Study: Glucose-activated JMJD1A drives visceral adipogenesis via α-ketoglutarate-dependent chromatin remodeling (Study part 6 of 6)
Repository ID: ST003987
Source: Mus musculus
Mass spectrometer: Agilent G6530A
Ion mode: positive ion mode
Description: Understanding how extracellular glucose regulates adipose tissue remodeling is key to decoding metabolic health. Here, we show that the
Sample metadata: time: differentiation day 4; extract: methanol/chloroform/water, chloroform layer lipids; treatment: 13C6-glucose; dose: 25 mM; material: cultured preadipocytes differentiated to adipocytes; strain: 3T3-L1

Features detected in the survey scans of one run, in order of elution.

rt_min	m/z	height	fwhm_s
15.14	102.127	5.8e2	44
15.14	269.213	5.3e2	13
15.15	114.108	7.8e2	33
15.15	124.094	3.8e2	6
15.15	111.117	3.6e2	15
15.15	844.722	3.2e2	19
15.16	835.759	6.6e2	13
15.16	150.025	5.3e2	40
15.16	875.761	4.9e2	11
15.16	141.114	3.2e2	16
15.16	756.696	3.2e2	5
15.17	851.758	3.5e2	8
15.17	547.470	3.4e2	9
15.18	849.751	9.2e2	17
15.18	863.774	4.5e2	7
15.18	839.647	3.6e2	7
15.18	125.070	3.3e2	9
15.18	101.067	3.2e2	5
15.18	331.217	2.9e2	25
15.19	842.720	9.8e2	10
15.19	860.765	7.9e2	7
15.19	874.754	7.4e2	8
15.19	836.763	5.0e2	4
15.19	237.182	4.6e2	25
15.19	862.775	4.2e2	5
15.19	876.770	3.9e2	11
15.19	900.795	2.9e2	5
15.21	895.747	6.5e2	8
15.21	311.311	3.0e2	33
15.22	856.779	2.9e2	7
15.22	297.245	2.9e2	3
15.23	207.158	5.5e2	19
15.23	281.209	5.0e2	9
15.24	787.727	4.8e2	7
15.24	791.740	3.2e2	7
15.24	305.256	2.8e2	5
15.25	419.314	3.7e2	23
15.25	147.065	3.7e2	18
15.25	269.215	3.4e2	4
15.26	168.124	3.0e2	7
15.26	206.150	2.9e2	5
15.27	101.070	3.2e2	11
15.28	177.113	3.4e2	15
15.29	205.144	3.7e2	18
15.29	746.847	3.1e2	17
15.31	297.244	3.5e2	12
15.31	282.281	2.9e2	13
15.31	133.086	2.9e2	9
15.32	882.810	5.7e2	3
15.32	870.744	4.7e2	11
15.32	862.764	4.4e2	21
15.33	252.186	6.4e2	5
15.33	255.230	2.8e2	23
15.34	895.757	8.2e2	9
15.34	414.298	5.2e2	5
15.34	269.213	4.3e2	6
15.35	894.752	8.4e2	10
15.35	897.768	4.7e2	7
15.35	347.247	3.0e2	6
15.36	241.173	3.8e2	23
15.36	897.757	3.7e2	5
15.36	881.748	3.4e2	5
15.36	235.167	3.0e2	9
15.37	122.096	5.5e2	29
15.38	843.773	4.3e2	6
15.38	155.107	3.4e2	11
15.39	401.289	3.5e2	23
15.39	747.852	2.8e2	6
15.41	252.190	6.7e2	5
15.41	859.749	5.2e2	9
15.41	280.164	3.8e2	23
15.42	839.761	8.5e2	7
15.42	183.089	4.9e2	21
15.42	428.378	4.6e2	19
15.42	856.733	3.8e2	3
15.42	127.112	3.6e2	19
15.42	109.103	3.1e2	7
15.43	860.761	6.7e2	8
15.43	165.077	3.8e2	23
15.43	127.079	3.5e2	12
15.43	249.207	3.3e2	7
15.43	113.062	3.0e2	12
15.44	241.213	3.5e2	11
15.45	365.357	5.7e2	7
15.45	207.160	4.3e2	8
15.46	144.102	3.8e2	12
15.46	437.344	3.7e2	4
15.46	523.473	3.2e2	5
15.46	404.235	2.9e2	10
15.47	780.698	3.2e2	7
15.47	815.651	3.2e2	7
15.48	803.751	1.2e3	7
15.48	188.130	5.3e2	16
15.48	199.172	3.6e2	7
15.49	448.283	4.1e2	7
15.49	521.455	3.4e2	4
15.49	267.181	2.8e2	8
15.50	269.212	4.5e2	7
15.50	854.060	3.9e2	23
15.50	882.753	3.9e2	9
15.52	133.086	3.3e2	11
15.52	241.177	3.1e2	4
15.53	329.159	4.8e2	57
15.53	362.340	3.5e2	38
15.53	331.213	2.8e2	10
15.55	549.493	4.8e2	4
15.55	428.378	4.3e2	3
15.55	207.158	3.8e2	19
15.56	127.117	3.4e2	3
15.57	858.755	5.1e2	5
15.57	114.091	4.9e2	16
15.57	239.151	3.2e2	10
15.58	549.486	6.4e2	6
15.58	878.779	6.0e2	14
15.58	219.175	3.9e2	19
15.58	347.245	3.4e2	34
15.58	139.118	2.9e2	9
15.59	841.665	4.8e2	9
15.59	839.792	4.6e2	5
15.59	891.775	3.0e2	13
15.60	155.107	3.8e2	4
15.62	858.772	6.4e2	9
15.62	203.122	3.9e2	9
15.62	428.382	3.6e2	3
15.62	185.118	3.0e2	7
15.63	163.133	4.4e2	34
15.63	237.183	3.8e2	9
15.63	269.216	3.4e2	7
15.64	902.791	4.3e2	13
15.64	127.082	3.0e2	17
15.65	859.779	5.6e2	8
15.65	924.016	4.1e2	13
15.65	202.143	3.6e2	19
15.65	241.173	2.8e2	9
15.66	860.773	7.9e2	8
15.66	904.799	3.4e2	14
15.66	249.204	3.3e2	10
15.67	888.796	5.3e2	9
15.68	867.679	3.0e2	7
15.69	331.218	3.1e2	10
15.70	920.771	8.3e2	8
15.70	114.110	7.7e2	21
15.70	255.232	3.5e2	17
15.71	109.100	3.3e2	12
15.71	401.294	3.2e2	9
15.71	884.802	2.9e2	8
15.73	228.231	3.3e2	5
15.74	252.188	8.5e2	33
15.74	819.765	6.6e2	8
15.74	864.770	5.1e2	5
15.74	365.359	4.9e2	24
15.75	133.085	3.1e2	7
15.76	815.759	1.2e3	7
15.76	188.130	6.4e2	19
15.76	818.747	5.3e2	7
15.77	269.211	5.4e2	5
15.78	139.120	3.0e2	8
15.78	237.179	2.9e2	5
15.79	241.177	4.4e2	13
15.79	280.162	3.9e2	13
15.79	129.056	3.7e2	17
15.79	910.834	2.9e2	7
15.80	141.114	3.1e2	3
15.81	865.774	4.1e2	5
15.83	877.795	5.5e2	10
15.83	372.257	4.5e2	11
15.83	890.788	4.0e2	6
15.83	101.065	3.3e2	8
15.83	172.100	3.0e2	15
15.84	845.789	5.6e2	6
15.84	205.142	3.3e2	17
15.84	818.726	3.2e2	9
15.85	207.162	4.4e2	7
15.85	248.164	4.3e2	6
15.85	109.100	4.0e2	4
15.85	147.065	3.3e2	22
15.85	327.077	3.1e2	12
15.85	401.286	3.0e2	5
15.86	922.783	6.5e2	13
15.86	284.295	4.7e2	68
15.86	891.796	3.8e2	17
15.86	925.793	3.4e2	11
15.86	778.721	2.9e2	9
15.87	150.025	5.1e2	12
15.87	237.183	4.3e2	9
15.87	908.768	3.3e2	5
15.87	437.344	3.2e2	20
15.87	507.474	2.8e2	13
15.88	876.790	8.4e2	7
15.88	269.216	4.5e2	5
15.88	107.071	4.3e2	16
15.89	127.114	3.4e2	12
15.90	280.160	3.3e2	8
15.91	801.737	6.8e2	6
15.91	297.244	3.8e2	30
15.91	281.215	3.4e2	5
15.92	396.353	5.0e2	9
15.92	805.762	4.6e2	6
15.92	887.778	3.2e2	7
15.92	888.789	3.0e2	9
